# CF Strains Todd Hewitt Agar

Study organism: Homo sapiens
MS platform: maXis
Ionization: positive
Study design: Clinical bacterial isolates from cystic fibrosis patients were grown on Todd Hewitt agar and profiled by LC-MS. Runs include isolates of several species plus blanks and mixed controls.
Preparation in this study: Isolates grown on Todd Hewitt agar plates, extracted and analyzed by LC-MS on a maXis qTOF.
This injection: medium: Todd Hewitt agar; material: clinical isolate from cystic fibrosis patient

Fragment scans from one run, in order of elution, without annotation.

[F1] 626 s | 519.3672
# mz, norm. int.
519.368, 9999
407.243, 3813
517.345, 2189
235.167, 1974
295.123, 1393
208.176, 1244
137.136, 1177
123.078, 1094
207.174, 1094
193.144, 1061
386.150, 1045
516.351, 1045
151.078, 1028
90.978, 1011

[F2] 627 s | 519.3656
# mz, norm. int.
519.367, 9999
407.240, 1321
295.113, 931
251.044, 902
408.235, 880
517.383, 801
363.174, 693
517.330, 649
463.309, 642
516.363, 534
284.813, 505
176.157, 483
184.888, 476
205.155, 476

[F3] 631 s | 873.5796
# mz, norm. int.
873.573, 9999
200.117, 3388
734.468, 1765
167.980, 1623
816.535, 1529
377.356, 1435
707.457, 1435
731.549, 1365
535.367, 1341
226.949, 1317
241.187, 1317
397.145, 1317
101.101, 1294
405.028, 1294

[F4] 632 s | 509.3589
# mz, norm. int.
509.360, 9999
397.234, 1822
169.123, 739
507.353, 719
126.064, 709
154.079, 680
184.892, 680
125.098, 640
178.096, 630
229.116, 621
379.099, 571
282.183, 561
162.046, 542
183.175, 532

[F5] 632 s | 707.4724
# mz, norm. int.
707.469, 9999
705.491, 1468
704.972, 1301
624.477, 1229
663.442, 1173
646.466, 1110
705.455, 1069
646.513, 934
704.476, 926
647.464, 870
563.504, 782
593.337, 774
609.395, 687
494.352, 630

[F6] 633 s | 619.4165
# mz, norm. int.
619.413, 9999
507.286, 3906
573.354, 3635
616.445, 3115
616.578, 1738
157.099, 1534
617.456, 1467
617.913, 1444
448.318, 1400
449.068, 1400
559.392, 1400
570.909, 1400
158.965, 1355
240.194, 1355

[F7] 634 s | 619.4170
# mz, norm. int.
619.419, 9999
573.346, 1865
507.300, 1428
482.166, 1409
617.909, 1310
210.088, 1290
516.314, 1290
547.361, 1250
617.311, 1250
163.055, 1230
236.050, 1230
579.361, 1230
491.874, 1210
561.247, 1190

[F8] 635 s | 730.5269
# mz, norm. int.
730.524, 9999
727.461, 2851
379.212, 2149
590.532, 2149
727.976, 2036
687.439, 1765
87.048, 1651
132.106, 1583
641.443, 1561
710.200, 1538
728.522, 1516
589.521, 1493
444.371, 1471
184.064, 1448

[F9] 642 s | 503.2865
# mz, norm. int.
503.284, 9999
501.425, 4680
457.279, 3906
501.382, 3803
501.323, 2895
247.099, 2693
461.024, 2593
357.175, 2558
80.952, 2323
451.517, 2323
326.950, 2256
135.079, 2189
144.090, 2154
162.049, 1953

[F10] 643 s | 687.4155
# mz, norm. int.
687.415, 9999
549.488, 6957
685.433, 1665
97.104, 1367
111.120, 1219
239.235, 1080
683.424, 1041
550.493, 793
143.161, 654
612.417, 644
683.975, 644
164.008, 634
123.116, 614
684.550, 614

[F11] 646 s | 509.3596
# mz, norm. int.
509.359, 9999
397.232, 7255
469.323, 2424
398.231, 1843
285.111, 1654
176.069, 1205
241.131, 1001
206.895, 958
324.202, 958
167.890, 944
409.923, 914
147.114, 842
371.057, 827
80.952, 813

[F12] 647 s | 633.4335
# mz, norm. int.
633.432, 9999
521.313, 2052
409.189, 1639
631.405, 1014
154.081, 1001
241.067, 989
153.086, 939
523.354, 864
175.033, 851
157.136, 839
391.158, 801
439.144, 801
243.946, 788
346.199, 788

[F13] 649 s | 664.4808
# mz, norm. int.
664.475, 9999
662.493, 8105
552.352, 6479
226.951, 2478
523.479, 2372
551.375, 2282
493.330, 1858
438.236, 1770
552.031, 1398
380.196, 1345
157.101, 1239
436.262, 1221
524.471, 1221
242.105, 1203

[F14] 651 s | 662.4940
# mz, norm. int.
662.498, 9999
552.353, 8368
510.561, 5073
158.964, 4787
548.359, 4680
551.367, 4609
550.368, 4043
523.474, 3864
660.472, 3830
440.242, 3440
324.144, 3227
437.238, 2944
226.956, 2729
91.062, 2658

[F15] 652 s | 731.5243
# mz, norm. int.
728.503, 9999
731.520, 9716
235.159, 4877
226.947, 3916
589.524, 3736
729.512, 2741
117.896, 2670
203.139, 2492
592.601, 2492
351.248, 2421
157.124, 2349
356.165, 2349
372.215, 2313
105.069, 2278

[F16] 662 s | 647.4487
# mz, norm. int.
647.449, 9999
229.071, 4731
211.061, 4370
286.146, 3471
535.325, 3347
475.303, 2712
193.052, 2225
536.329, 2012
587.431, 1904
378.226, 1706
212.065, 1484
318.184, 1451
304.158, 1418
434.297, 1229

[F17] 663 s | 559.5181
# mz, norm. int.
559.521, 9999
557.370, 840
301.298, 621
309.990, 621
304.269, 611
452.404, 602
531.256, 573
311.290, 554
555.401, 544
378.022, 525
515.308, 525
226.954, 516
293.104, 506
516.336, 506

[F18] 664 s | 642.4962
# mz, norm. int.
229.070, 9999
202.070, 7631
211.060, 7402
535.323, 7021
193.048, 6489
314.195, 6489
296.182, 5878
297.195, 5800
208.891, 5419
587.442, 5268
149.067, 4960
129.058, 4885
157.027, 4885
640.919, 4885

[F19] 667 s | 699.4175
# mz, norm. int.
699.416, 9999
226.949, 661
158.965, 503
177.080, 427
491.008, 397
697.844, 371
152.087, 356
697.351, 356
122.066, 341
176.071, 341
438.871, 330
345.239, 326
464.150, 326
582.594, 326

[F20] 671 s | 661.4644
# mz, norm. int.
661.462, 9999
549.335, 3960
477.319, 2281
478.326, 1835
250.183, 1700
554.374, 1655
132.989, 1633
337.182, 1611
265.206, 1544
246.059, 1499
379.743, 1477
214.077, 1454
591.523, 1432
226.920, 1410

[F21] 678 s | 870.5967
# mz, norm. int.
319.209, 9999
203.128, 9044
287.188, 9044
87.044, 8088
288.179, 6959
707.437, 6523
253.878, 6174
229.143, 6087
429.302, 6000
530.858, 6000
533.933, 5913
345.722, 5826
868.567, 5568
362.919, 5480

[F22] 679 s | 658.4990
# mz, norm. int.
656.479, 9999
658.495, 6987
546.372, 4882
544.359, 2837
216.919, 2807
227.953, 2719
226.078, 2368
289.232, 2309
477.326, 2309
203.053, 2076
352.254, 2076
162.050, 1988
208.132, 1988
320.901, 1900

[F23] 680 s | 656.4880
# mz, norm. int.
656.485, 9999
544.359, 4907
432.237, 1963
246.118, 1705
225.072, 1682
317.039, 1612
626.587, 1589
132.988, 1565
267.106, 1565
472.883, 1472
124.051, 1449
337.102, 1426
221.094, 1401
340.138, 1401

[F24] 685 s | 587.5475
# mz, norm. int.
587.549, 9999
226.957, 1212
459.322, 1212
585.516, 997
493.397, 947
217.928, 871
162.056, 859
189.047, 783
269.050, 732
321.993, 732
216.925, 720
585.359, 720
352.897, 707
565.868, 707

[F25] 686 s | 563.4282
# mz, norm. int.
563.429, 9999
561.327, 4104
451.299, 3881
309.318, 2059
282.276, 1615
515.323, 1615
560.517, 1600
258.115, 1437
90.978, 1348
559.521, 1348
310.312, 1333
561.395, 1185
226.950, 1141
475.463, 1067

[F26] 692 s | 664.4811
# mz, norm. int.
661.461, 9999
662.465, 6652
664.481, 5103
227.088, 3202
603.454, 2543
225.079, 2470
511.558, 2324
551.349, 2119
549.343, 2076
226.955, 1901
158.962, 1798
601.434, 1725
552.346, 1652
603.487, 1593

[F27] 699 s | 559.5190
# mz, norm. int.
559.519, 9999
557.488, 1922
242.938, 1382
192.032, 1274
371.230, 1252
490.188, 1231
93.108, 1210
213.008, 1144
447.705, 1144
556.365, 1080
557.433, 1080
281.943, 1037
443.371, 1037
244.263, 1015

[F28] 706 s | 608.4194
# mz, norm. int.
608.424, 9999
605.392, 2517
86.102, 1670
87.056, 1559
363.257, 1359
565.372, 1359
283.277, 1337
563.544, 1047
533.333, 958
545.485, 913
420.990, 891
605.339, 802
559.597, 779
506.528, 735

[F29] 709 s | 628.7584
# mz, norm. int.
586.437, 9999
530.378, 3198
115.077, 1846
474.307, 1758
587.439, 1687
302.237, 1354
626.906, 1300
437.268, 1266
625.424, 1247
409.269, 1230
319.217, 1160
272.179, 1072
625.280, 1037
215.151, 1019

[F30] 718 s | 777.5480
# mz, norm. int.
777.551, 9999
775.538, 6201
774.485, 2597
267.086, 2254
391.268, 2230
186.120, 1936
521.389, 1936
543.272, 1765
665.433, 1765
717.511, 1741
265.086, 1642
269.007, 1642
614.278, 1642
247.127, 1593

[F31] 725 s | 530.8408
# mz, norm. int.
226.952, 9999
158.964, 5361
200.952, 2131
487.511, 1999
258.962, 1670
487.421, 1582
244.932, 1472
327.039, 1428
156.955, 1406
176.066, 1406
117.909, 1384
312.047, 1362
529.332, 1362
268.942, 1296

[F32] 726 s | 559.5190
# mz, norm. int.
559.517, 9999
226.951, 2973
464.483, 1780
557.437, 1756
557.505, 1756
177.074, 1733
216.923, 1733
515.321, 1662
162.051, 1639
389.258, 1568
441.961, 1545
311.293, 1476
332.961, 1451
163.007, 1335

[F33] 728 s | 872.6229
# mz, norm. int.
872.624, 9999
226.950, 3125
812.593, 2419
870.640, 1714
870.598, 1485
394.414, 1466
214.159, 1371
737.531, 1333
295.191, 1276
117.093, 1257
362.156, 1257
466.851, 1238
316.156, 1162
387.206, 1162

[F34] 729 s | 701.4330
# mz, norm. int.
701.433, 9999
226.951, 4104
698.940, 2074
294.948, 1965
643.496, 1965
90.978, 1900
699.446, 1598
176.070, 1512
158.961, 1490
669.918, 1382
177.130, 1317
204.988, 1274
698.446, 1252
200.952, 1231

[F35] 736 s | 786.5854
# mz, norm. int.
786.585, 9999
784.569, 2455
430.918, 1800
421.257, 1764
216.925, 1745
87.043, 1345
233.173, 1327
226.954, 1308
285.852, 1308
618.414, 1273
741.449, 1273
378.820, 1255
484.303, 1255
243.945, 1236

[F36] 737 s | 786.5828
# mz, norm. int.
786.582, 9999
784.573, 4694
677.423, 1504
171.097, 1463
280.124, 1402
313.124, 1382
107.966, 1362
404.908, 1362
446.978, 1362
449.305, 1321
241.073, 1301
309.839, 1260
448.016, 1260
514.392, 1260

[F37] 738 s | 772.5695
# mz, norm. int.
772.569, 9999
391.283, 3723
226.954, 3662
519.366, 2140
444.288, 1893
169.121, 1440
390.149, 1420
162.054, 1399
229.966, 1399
352.229, 1378
452.001, 1378
628.410, 1357
770.563, 1357
242.285, 1338

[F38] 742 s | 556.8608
# mz, norm. int.
226.950, 9999
216.926, 7485
352.892, 4970
218.919, 4670
90.981, 4370
253.261, 4130
498.098, 4130
275.693, 4011
352.938, 3891
371.219, 3891
80.947, 3713
134.019, 3652
328.212, 3593
119.875, 3532

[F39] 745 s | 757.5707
# mz, norm. int.
757.574, 9999
281.052, 2868
415.039, 2077
299.061, 2041
359.031, 2021
352.899, 1838
239.101, 1783
300.060, 1765
221.083, 1747
301.062, 1691
344.975, 1636
200.956, 1617
226.948, 1617
505.116, 1617

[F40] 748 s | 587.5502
# mz, norm. int.
587.546, 9999
176.067, 2215
158.965, 2175
283.023, 1417
584.056, 1377
90.982, 1297
485.341, 1297
282.287, 1257
348.991, 1257
515.443, 1238
280.997, 1218
226.986, 1197
158.025, 1177
585.489, 1177

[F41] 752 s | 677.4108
# mz, norm. int.
677.406, 9999
675.448, 2522
226.948, 2500
675.554, 1977
576.899, 1590
408.940, 1568
525.016, 1477
404.938, 1432
516.818, 1432
158.966, 1387
341.299, 1387
344.860, 1387
538.498, 1387
216.929, 1363

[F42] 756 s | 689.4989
# mz, norm. int.
689.500, 9999
550.502, 2500
577.378, 2345
686.441, 2147
549.491, 1496
579.381, 1483
465.237, 1427
216.924, 1186
580.410, 1074
124.122, 1045
176.079, 975
287.195, 961
256.907, 932
551.512, 904

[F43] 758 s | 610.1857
# mz, norm. int.
355.070, 9999
221.084, 4440
285.011, 4189
299.061, 3899
356.070, 3474
239.095, 3354
149.044, 2406
418.996, 2353
357.068, 2289
281.053, 2055
266.997, 1681
287.009, 1224
303.019, 1172
167.056, 1121

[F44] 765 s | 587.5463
# mz, norm. int.
587.548, 9999
158.961, 2384
459.327, 2051
184.922, 1999
460.325, 1846
245.999, 1692
226.953, 1640
585.447, 1640
135.000, 1564
346.353, 1564
158.012, 1461
170.917, 1410
207.954, 1410
566.381, 1410

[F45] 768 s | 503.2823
# mz, norm. int.
503.284, 9999
369.047, 1220
184.886, 1186
399.235, 1136
457.283, 1034
320.860, 1017
162.051, 1000
301.139, 983
371.224, 949
357.269, 932
465.392, 881
501.337, 881
327.679, 864
171.063, 847

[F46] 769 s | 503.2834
# mz, norm. int.
503.282, 9999
457.278, 2429
458.275, 1675
181.123, 1510
411.270, 1368
484.356, 1297
154.062, 1155
239.241, 1108
122.070, 1061
399.229, 1061
501.401, 1061
115.964, 1037
371.157, 944
183.063, 896

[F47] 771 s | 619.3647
# mz, norm. int.
619.370, 9999
573.371, 2915
375.223, 1642
97.070, 1512
617.475, 1490
275.943, 1382
289.097, 1382
507.353, 1361
568.713, 1166
90.982, 1144
242.285, 1144
86.100, 1123
617.400, 1102
500.438, 1058

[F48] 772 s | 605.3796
# mz, norm. int.
537.395, 9999
603.407, 5449
538.397, 5429
539.394, 1803
602.304, 1395
404.136, 1373
537.208, 1244
603.507, 1244
536.877, 1073
232.902, 965
305.685, 965
400.985, 923
415.095, 923
494.359, 923

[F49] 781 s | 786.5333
# mz, norm. int.
124.087, 9999
125.071, 1531
665.462, 1482
610.402, 1247
122.098, 1136
125.088, 1025
664.441, 963
105.077, 950
784.663, 938
783.750, 926
551.329, 914
316.198, 889
323.307, 876
525.356, 852

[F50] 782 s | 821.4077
# mz, norm. int.
685.436, 9999
686.435, 7397
818.657, 1216
688.434, 1174
467.310, 1033
348.841, 976
686.530, 948
157.141, 834
685.814, 834
754.448, 834
163.120, 806
114.115, 792
158.118, 778
697.159, 778

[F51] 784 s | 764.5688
# mz, norm. int.
102.129, 9999
762.495, 4104
101.071, 3735
663.452, 3364
218.924, 3303
158.971, 3239
442.240, 2469
538.403, 2346
92.025, 2253
184.072, 2221
362.930, 2221
725.886, 2221
98.075, 2160
102.075, 2068

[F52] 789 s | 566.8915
# mz, norm. int.
226.951, 9999
158.967, 6020
90.979, 3178
294.944, 1860
432.343, 1654
299.306, 1499
512.391, 1499
184.887, 1473
193.050, 1446
564.643, 1446
205.905, 1421
382.272, 1369
131.073, 1344
432.938, 1344

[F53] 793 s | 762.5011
# mz, norm. int.
762.498, 9999
760.483, 5727
420.885, 3247
216.924, 2929
352.903, 2070
226.952, 1903
218.916, 1865
362.926, 1847
413.217, 1660
184.075, 1623
167.979, 1511
456.250, 1268
186.994, 1250
183.965, 1231

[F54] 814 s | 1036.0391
# mz, norm. int.
943.992, 9999
115.039, 1986
806.026, 1841
722.624, 1697
783.481, 1588
945.007, 1570
791.497, 1516
793.238, 1516
236.952, 1481
854.405, 1354
429.055, 1173
158.923, 1083
232.933, 1083
618.902, 1083
